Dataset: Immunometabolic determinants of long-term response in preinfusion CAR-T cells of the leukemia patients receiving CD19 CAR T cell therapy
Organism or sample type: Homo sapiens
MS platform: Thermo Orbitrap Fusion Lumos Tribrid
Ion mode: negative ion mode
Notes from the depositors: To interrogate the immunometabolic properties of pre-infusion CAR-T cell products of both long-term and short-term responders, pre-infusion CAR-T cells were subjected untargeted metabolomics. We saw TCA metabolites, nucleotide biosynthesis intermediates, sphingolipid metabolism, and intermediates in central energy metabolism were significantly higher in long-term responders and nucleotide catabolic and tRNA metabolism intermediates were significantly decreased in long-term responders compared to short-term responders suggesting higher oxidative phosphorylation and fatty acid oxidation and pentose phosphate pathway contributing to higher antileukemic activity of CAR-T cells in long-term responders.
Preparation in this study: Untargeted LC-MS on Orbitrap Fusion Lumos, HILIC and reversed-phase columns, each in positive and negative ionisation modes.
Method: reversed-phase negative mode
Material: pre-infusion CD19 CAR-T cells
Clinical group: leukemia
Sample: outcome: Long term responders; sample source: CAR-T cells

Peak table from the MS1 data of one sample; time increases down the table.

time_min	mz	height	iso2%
4.19	384.0696	1.2e5	-
4.19	141.9128	1.2e5	-
4.19	319.0138	1.1e5	-
4.19	435.0786	1.1e5	-
4.19	103.9204	1.0e5	-
4.19	618.1396	1.0e5	-
4.19	175.0616	1.0e5	-
4.19	715.2333	1.0e5	-
4.19	127.0403	9.7e4	-
4.19	197.0662	9.6e4	-
4.19	265.0002	9.4e4	-
4.19	567.0573	8.1e4	27
4.19	279.0557	7.3e4	-
4.19	355.1161	7.0e4	-
4.19	215.0755	6.5e4	-
4.19	255.9792	6.2e4	-
4.19	147.0666	5.4e4	-
4.20	131.0352	2.8e5	-
4.20	181.0704	2.6e5	-
4.20	266.0080	2.4e5	-
4.20	202.0612	2.3e5	-
4.20	499.0700	2.1e5	27
4.20	352.0092	1.7e5	-
4.20	506.1619	1.5e5	-
4.20	117.0195	1.4e5	-
4.20	121.0446	1.4e5	-
4.20	202.0994	1.3e5	-
4.20	472.0860	1.2e5	34
4.20	173.0459	1.1e5	-
4.20	300.9770	1.1e5	-
4.20	664.1456	1.1e5	-
4.20	148.0488	1.1e5	-
4.20	420.0464	9.7e4	-
4.20	594.1625	9.0e4	-
4.20	251.9924	8.8e4	-
4.20	548.1569	8.3e4	-
4.20	714.2393	8.0e4	-
4.20	429.0871	7.9e4	-
4.20	421.0534	7.5e4	-
4.20	428.0796	7.5e4	-
4.20	567.2041	7.5e4	-
4.20	114.9342	6.9e4	-
4.20	544.0682	6.5e4	-
4.20	189.9921	6.1e4	-
4.20	439.0909	6.0e4	-
4.20	549.1497	5.9e4	-
4.20	595.1560	5.6e4	-
4.20	189.0772	5.5e4	-
4.20	447.1272	5.2e4	-
4.20	202.1122	5.0e4	-
4.20	143.9099	4.9e4	-
4.20	237.0051	4.8e4	-
4.21	202.0931	2.4e5	-
4.21	202.0963	1.7e5	-
4.21	202.0574	1.6e5	-
4.21	161.0459	1.4e5	-
4.21	498.0628	1.2e5	-
4.21	586.1289	7.5e4	44
4.21	482.0464	6.7e4	-
4.21	502.0055	6.3e4	-
4.21	202.1025	5.6e4	-
4.21	808.3121	5.2e4	-
4.21	686.1275	4.4e4	-
4.22	202.1057	4.5e4	-
4.22	201.3523	4.5e4	-
4.22	309.0105	4.4e4	-
4.23	309.9980	2.4e5	-
4.23	202.4753	6.4e4	-
4.23	356.0037	6.3e4	-
4.23	143.0353	6.2e4	-
4.23	117.0559	5.9e4	-
4.23	566.0498	4.8e4	-
4.23	203.0006	4.3e4	-
4.24	313.0065	6.1e4	-
4.24	378.9931	5.7e4	-
4.24	202.0580	8.6e4	-
4.26	115.9209	1.3e5	-
4.27	157.8633	1.1e5	-
4.27	135.9022	6.8e4	-
4.27	206.9720	5.1e4	-
4.27	180.9737	5.0e4	-
4.29	218.1035	2.1e5	-
4.30	352.8541	1.2e5	-
4.31	117.9288	1.4e5	-
4.31	198.9377	1.1e5	-
4.31	307.8563	9.4e4	-
4.31	472.1591	6.4e4	-
4.31	197.9036	6.2e4	-
4.31	102.9489	6.0e4	-
4.34	192.9293	4.7e4	-
4.35	225.8975	2.6e5	-
4.35	217.8657	2.0e5	-
4.35	420.8416	7.6e4	-
4.35	239.9032	7.6e4	-
4.35	209.8335	7.5e4	-
4.35	159.8604	6.4e4	-
4.35	219.8457	6.3e4	-
4.35	129.9366	5.4e4	-
4.35	180.8999	4.9e4	-
4.36	146.9389	2.9e5	-
4.36	227.8945	8.1e4	-
4.36	173.9264	7.0e4	-
4.36	202.4729	6.7e4	-
4.37	202.0612	2.0e5	-
4.37	233.9310	8.7e4	-
4.38	215.8686	3.1e5	-
4.38	207.8363	2.5e5	-
4.38	205.8390	2.4e5	-
4.38	197.8091	1.9e5	-
4.38	195.8118	1.5e5	-
4.38	199.8064	8.3e4	-
4.39	125.8734	1.3e5	-
4.39	127.8704	8.4e4	-
4.39	252.9164	4.6e4	-
4.40	174.9564	3.0e5	-
4.40	719.7618	1.0e5	-
4.40	158.9789	6.2e4	-
4.40	371.9013	4.5e4	-
4.42	111.0201	9.3e4	-
4.43	199.0083	2.9e5	-
4.43	180.0340	6.2e4	-
4.47	126.9052	1.6e5	-
4.50	133.0603	2.7e5	-
4.50	202.0962	2.3e5	-
4.50	150.8154	2.1e5	-
4.50	201.6843	1.8e5	-
4.50	209.0291	1.3e5	-
4.50	808.3122	1.2e5	-
4.50	189.0268	1.1e5	-
4.50	151.3251	8.7e4	-
4.50	129.0195	8.7e4	-
4.50	178.2916	7.5e4	-
4.50	271.0297	7.1e4	-
4.50	575.0921	7.0e4	-
4.50	296.9612	6.1e4	-
4.51	354.0654	2.7e5	-
4.51	202.0994	2.2e5	-
4.51	363.0780	1.9e5	-
4.51	172.0496	1.9e5	-
4.51	105.0743	1.8e5	-
4.51	152.0743	1.7e5	-
4.51	149.0649	1.5e5	-
4.51	529.1174	1.5e5	-
4.51	361.0643	1.4e5	-
4.51	201.9989	1.4e5	-
4.51	325.1189	1.3e5	-
4.51	352.0661	1.2e5	-
4.51	601.0431	1.1e5	-
4.51	365.0761	1.1e5	-
4.51	562.0582	1.1e5	43
4.51	346.1097	1.1e5	-
4.51	358.0655	9.3e4	-
4.51	546.0875	8.6e4	-
4.51	620.0903	8.0e4	-
4.51	187.0614	8.0e4	-
4.51	394.0343	7.8e4	-
4.51	551.0991	7.7e4	-
4.51	327.1070	7.2e4	-
4.51	456.9934	6.4e4	-
4.51	340.0928	6.1e4	-
4.51	758.1004	6.0e4	38
4.51	235.0035	6.0e4	-
4.51	249.0005	5.8e4	-
4.51	742.1304	5.6e4	-
4.51	249.0478	5.6e4	-
4.51	528.1253	5.6e4	-
4.51	287.9615	5.5e4	-
4.51	387.0582	5.5e4	-
4.51	273.9405	5.4e4	-
4.51	585.0476	5.3e4	-
4.51	175.0572	4.8e4	-
4.51	120.0569	4.8e4	-
4.51	234.9932	4.7e4	-
4.51	568.0752	4.6e4	-
4.52	392.0374	2.4e5	-
4.52	315.9066	1.7e5	-
4.52	285.9646	1.5e5	-
4.52	240.9668	1.4e5	-
4.52	202.1024	1.2e5	-
4.52	291.9991	9.4e4	-
4.52	201.0714	8.8e4	-
4.52	279.9299	8.5e4	-
4.52	324.1278	8.3e4	-
4.52	579.0609	7.9e4	-
4.52	143.0716	7.5e4	-
4.52	472.9879	7.5e4	-
4.52	201.3518	7.1e4	-
4.52	726.1622	7.1e4	-
4.52	150.6005	6.7e4	-
4.52	151.5429	6.1e4	-
4.52	267.0099	5.2e4	-
4.52	231.0878	5.0e4	-
4.52	797.0850	4.9e4	-
4.52	720.1462	4.8e4	-
4.52	152.9967	4.7e4	-
4.52	199.0625	4.7e4	-
4.52	202.4754	1.4e5	-
4.52	151.3272	1.4e5	-
4.52	207.0054	1.2e5	-
4.52	784.1508	1.1e5	-
4.52	414.0192	1.1e5	-
4.52	236.0484	9.8e4	-
4.52	630.0456	9.0e4	-
4.52	259.0035	7.7e4	-
4.52	775.1025	6.6e4	-
4.52	176.9981	6.4e4	-
4.52	219.0455	6.0e4	-
4.52	748.1445	5.8e4	-
4.52	159.0075	4.4e4	-
4.53	424.0480	1.3e5	-
4.53	267.9984	1.1e5	-
4.53	293.9981	6.7e4	-
4.53	537.1378	6.5e4	-
4.53	345.9757	6.4e4	-
4.53	543.1547	6.2e4	-
4.53	201.6809	5.5e4	-
4.54	235.0232	1.3e5	-
4.54	255.8224	8.1e4	-
4.54	1060.9269	5.2e4	-
4.54	258.0305	4.9e4	-
4.54	447.0378	4.5e4	-
4.55	241.0403	1.6e5	-
4.55	257.8193	8.6e4	-
4.55	363.9810	4.5e4	-
4.56	318.9832	5.2e4	-
4.56	492.9468	4.4e4	40
4.57	152.1168	2.3e5	-
4.58	126.9052	1.6e5	-
4.58	274.0892	1.3e5	-
4.58	188.0914	8.3e4	-
4.59	351.0243	5.2e4	-
4.61	708.8342	6.3e4	-
4.62	123.9466	8.0e4	-
4.63	145.9311	3.3e5	-
4.63	198.9376	1.0e5	-
4.63	162.8395	9.4e4	-
4.63	233.9310	8.0e4	-
4.63	239.9032	7.6e4	-
4.63	144.9236	7.6e4	-
4.63	135.9022	5.5e4	-
4.63	159.8604	4.9e4	-
4.63	197.9036	4.6e4	-
4.64	225.8975	2.0e5	-
4.64	125.8734	1.2e5	-
4.64	202.0550	8.5e4	-
4.64	157.8633	7.8e4	-
4.64	209.8335	7.4e4	-
4.64	221.8425	4.6e4	-
4.65	160.8424	9.7e4	-
4.66	420.8415	6.0e4	-
4.67	207.8363	2.5e5	-
4.67	205.8390	2.4e5	-
4.67	217.8656	1.7e5	-
4.67	227.8945	6.1e4	-
4.68	202.0463	6.2e4	-
4.69	215.8686	2.7e5	-
4.69	111.0201	1.0e5	-
4.69	352.8540	8.9e4	-
4.69	307.8563	7.6e4	-
4.69	127.8704	7.3e4	-
4.69	219.8457	7.0e4	-
4.69	129.9366	4.9e4	-
4.70	124.1221	9.4e4	-
4.72	129.0559	6.5e4	-
4.73	197.8091	2.7e5	-
4.73	195.8118	2.2e5	-
4.74	112.9994	2.2e5	-
4.74	199.8064	1.3e5	-
4.75	111.0202	1.0e5	-
4.75	336.8592	7.0e4	-
4.75	125.0359	6.4e4	-
4.75	202.0485	5.5e4	-
4.75	201.6815	4.5e4	-
4.76	146.9389	3.2e5	-
4.76	129.0559	8.0e4	-
4.76	258.9160	4.6e4	-
4.77	102.9489	6.0e4	-
4.77	172.0983	5.6e4	-
4.78	111.0201	1.1e5	-
4.78	141.0308	7.5e4	-
4.79	126.9052	2.2e5	-
4.79	122.0250	1.0e5	-
4.80	243.0334	4.6e4	-
4.84	387.0256	2.9e5	-
4.84	404.0157	1.2e5	-
4.85	201.0790	5.4e4	-
4.88	171.0124	2.8e5	-
4.89	201.6821	4.6e4	-
4.90	126.9052	2.3e5	-
4.90	111.0201	1.0e5	-
4.90	137.0358	7.2e4	-
4.91	137.0246	4.7e4	-
4.94	159.0666	2.7e5	-
4.96	178.0513	4.7e4	-
4.99	202.0475	5.1e4	-
5.00	111.0201	1.0e5	-
5.01	126.9052	2.0e5	-
5.05	165.0196	2.5e5	-
5.05	157.0509	1.1e5	-
5.05	202.4737	6.5e4	-
5.05	239.9032	5.6e4	-
5.07	121.0297	1.2e5	-
5.07	225.0078	8.4e4	-
5.08	130.9928	7.7e4	-
5.10	111.0202	1.1e5	-
5.12	127.0767	5.3e4	-
5.12	277.0832	5.3e4	-
5.14	257.0492	7.0e4	-
5.14	199.0989	5.6e4	-
5.17	215.0925	1.1e5	-
5.22	186.1139	2.2e5	-
5.22	394.8911	4.8e4	-
5.25	273.0982	1.9e5	-
5.25	116.0355	6.3e4	-
5.28	217.1082	6.6e4	-
5.28	417.0363	5.7e4	-
5.28	209.0453	5.2e4	-
5.29	201.6821	5.3e4	-
5.30	165.0754	6.4e4	-
5.31	126.9052	1.8e5	-
5.32	179.0353	5.2e4	-
5.33	202.0453	5.5e4	-
5.35	131.0716	1.1e5	-
5.35	231.0878	4.6e4	-
5.37	185.0281	6.1e4	-
5.39	159.0666	2.2e5	-
5.39	126.9052	1.6e5	-
5.39	213.9639	1.5e5	-
5.41	195.0646	7.7e4	-
5.42	202.0580	1.3e5	-
5.43	130.9928	1.1e5	-
5.43	202.0519	4.9e4	-
5.44	273.0982	1.9e5	-
5.46	202.0898	2.4e5	-
5.46	434.1605	4.9e4	-
5.46	135.0450	4.8e4	-
5.47	179.0353	5.1e4	-
5.50	145.0873	6.0e4	-
5.51	111.0202	1.0e5	-
5.54	202.0899	2.5e5	-
5.59	808.3120	5.4e4	-
5.60	165.0753	2.3e5	-
5.60	275.0732	2.1e5	-
5.60	202.4744	6.4e4	-
5.60	708.3325	5.4e4	-
5.60	292.0635	5.2e4	-
5.60	352.0084	5.0e4	-
5.63	202.0485	7.0e4	-
5.63	179.0353	6.9e4	-
5.64	261.1345	1.0e5	-
5.64	109.0409	7.4e4	-
5.65	201.6820	6.4e4	-
5.67	200.1308	8.1e4	-
5.67	313.0809	8.6e4	-
5.67	229.1084	5.6e4	-
5.69	207.0116	2.6e5	-
5.69	202.0516	7.8e4	-
5.70	127.0767	1.8e5	-
5.70	231.1240	5.8e4	-
5.72	202.0931	1.6e5	-
5.76	353.0496	7.4e4	-
5.77	226.9951	1.6e5	-
5.77	201.6849	9.5e4	-
5.77	202.0430	6.2e4	-
5.78	343.1404	4.4e4	-
5.79	202.0517	6.4e4	-
5.80	145.0872	4.9e4	-
5.81	202.4725	6.7e4	-
5.81	153.0309	6.1e4	-
5.82	106.0412	6.5e4	-
5.83	199.0989	1.4e5	-
5.83	155.1081	6.4e4	-
5.84	173.0822	2.6e5	-
5.86	202.0441	4.4e4	-
5.87	202.0549	9.7e4	-
5.88	168.9898	7.0e4	-
5.89	209.0793	1.5e5	-
5.89	125.0974	7.2e4	-
5.91	189.1136	1.3e5	-
5.91	309.9638	4.5e4	-
5.92	228.9941	1.7e5	-
5.93	202.0384	4.8e4	-
5.98	229.1084	8.1e4	-
5.98	162.9991	7.7e4	-
6.00	202.0899	2.6e5	-
6.01	217.0425	5.7e4	-
6.01	193.0510	4.9e4	-
6.02	221.0822	8.4e4	-
6.03	174.9992	5.5e4	-
6.04	223.0285	1.2e5	-
6.04	165.0308	6.6e4	-
6.04	180.9737	5.2e4	-
6.05	202.0494	5.8e4	-
6.05	259.1191	4.3e4	-
6.07	171.1030	5.2e4	-
6.08	139.1131	4.5e4	-
6.09	214.1450	1.4e5	-
6.09	243.1241	6.4e4	-
6.11	245.1398	6.6e4	-
6.11	182.0097	5.5e4	-
